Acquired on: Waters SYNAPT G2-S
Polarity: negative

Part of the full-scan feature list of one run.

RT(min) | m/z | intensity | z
11.68 | 214.1527 | 3.8e2 | -
11.68 | 553.0647 | 3.5e2 | -
11.73 | 279.1722 | 8.1e2 | -
11.73 | 318.9785 | 7.1e2 | -
11.73 | 572.0745 | 5.6e2 | -
11.73 | 452.1429 | 5.6e2 | -
11.73 | 680.3748 | 5.3e2 | -
11.73 | 480.2724 | 4.7e2 | -
11.73 | 541.0362 | 4.6e2 | -
11.73 | 267.1205 | 4.5e2 | -
11.73 | 266.0055 | 3.5e2 | -
11.73 | 274.9750 | 3.4e2 | -
11.77 | 321.2092 | 8.2e2 | -
11.77 | 276.1693 | 4.5e2 | -
11.77 | 300.9903 | 4.2e2 | -
11.77 | 411.2395 | 3.9e2 | -
11.80 | 488.1196 | 7.4e2 | -
11.80 | 353.1968 | 5.5e2 | -
11.80 | 361.2399 | 3.8e2 | -
11.80 | 747.3907 | 3.7e2 | -
11.83 | 350.0028 | 7.7e2 | -
11.83 | 501.2817 | 6.2e2 | -
11.83 | 295.1515 | 5.5e2 | -
11.83 | 621.3338 | 3.4e2 | -
11.87 | 286.9748 | 7.0e2 | -
11.87 | 668.3118 | 6.9e2 | -
11.87 | 351.0434 | 6.4e2 | -
11.87 | 878.2275 | 3.8e2 | -
11.90 | 541.1738 | 6.2e2 | -
11.90 | 437.1337 | 5.5e2 | -
11.90 | 658.2169 | 4.8e2 | -
11.90 | 299.2216 | 4.5e2 | -
11.96 | 522.2817 | 8.9e2 | 1
11.96 | 324.9721 | 8.3e2 | -
11.96 | 482.1370 | 8.3e2 | -
11.96 | 717.1811 | 8.2e2 | -
11.96 | 223.1705 | 8.1e2 | -
11.96 | 893.2664 | 6.4e2 | -
11.96 | 681.3215 | 4.4e2 | -
11.99 | 501.1189 | 9.2e2 | 1
11.99 | 391.1056 | 7.7e2 | -
11.99 | 331.9776 | 7.2e2 | -
11.99 | 538.3131 | 6.1e2 | -
11.99 | 289.6198 | 4.5e2 | -
11.99 | 435.2388 | 4.3e2 | -
12.02 | 283.1099 | 8.3e2 | -
12.02 | 478.2912 | 7.2e2 | -
12.02 | 313.2013 | 5.7e2 | -
12.02 | 305.1232 | 5.4e2 | -
12.02 | 622.3014 | 4.3e2 | -
12.02 | 335.1866 | 3.5e2 | -
12.02 | 673.1789 | 3.2e2 | -
12.06 | 643.3160 | 8.3e2 | -
12.06 | 895.2655 | 7.6e2 | -
12.06 | 379.2779 | 6.9e2 | -
12.06 | 497.1472 | 5.9e2 | -
12.06 | 329.9967 | 4.8e2 | -
12.06 | 281.1372 | 4.7e2 | -
12.06 | 451.2003 | 4.5e2 | -
12.06 | 389.1593 | 4.2e2 | -
12.09 | 327.1795 | 6.5e2 | -
12.09 | 387.0562 | 4.1e2 | -
12.09 | 134.8653 | 3.5e2 | -
12.12 | 601.2297 | 4.1e2 | -
12.12 | 694.3888 | 3.9e2 | -
12.18 | 365.1950 | 6.5e2 | -
12.18 | 192.9889 | 5.1e2 | -
12.18 | 1016.1708 | 3.9e2 | -
12.18 | 531.0299 | 3.7e2 | -
12.18 | 132.8681 | 3.7e2 | -
12.21 | 369.9743 | 8.8e2 | -
12.21 | 385.9846 | 8.0e2 | -
12.21 | 312.0069 | 7.4e2 | -
12.21 | 528.3078 | 7.2e2 | -
12.21 | 295.1544 | 7.0e2 | -
12.21 | 393.2657 | 6.8e2 | -
12.21 | 337.0285 | 6.1e2 | -
12.21 | 253.1800 | 4.8e2 | -
12.21 | 429.0985 | 4.6e2 | -
12.21 | 554.2545 | 4.5e2 | -
12.21 | 211.1699 | 4.4e2 | -
12.24 | 465.3019 | 5.2e2 | -
12.24 | 529.2544 | 4.8e2 | -
12.24 | 311.1687 | 4.3e2 | -
12.24 | 349.2027 | 3.8e2 | -
12.24 | 619.2187 | 3.6e2 | -
12.28 | 600.2255 | 9.2e2 | -
12.28 | 586.3065 | 8.7e2 | -
12.28 | 329.2505 | 8.7e2 | -
12.28 | 638.3637 | 7.3e2 | -
12.28 | 216.9892 | 5.8e2 | -
12.28 | 638.4069 | 5.0e2 | -
12.28 | 375.0051 | 4.3e2 | -
12.28 | 509.1480 | 3.9e2 | -
12.28 | 557.1089 | 3.3e2 | -
12.31 | 959.2011 | 8.4e2 | -
12.31 | 619.3151 | 5.7e2 | -
12.31 | 473.2797 | 4.0e2 | -
12.31 | 436.2527 | 3.9e2 | -
12.31 | 228.1680 | 3.2e2 | -
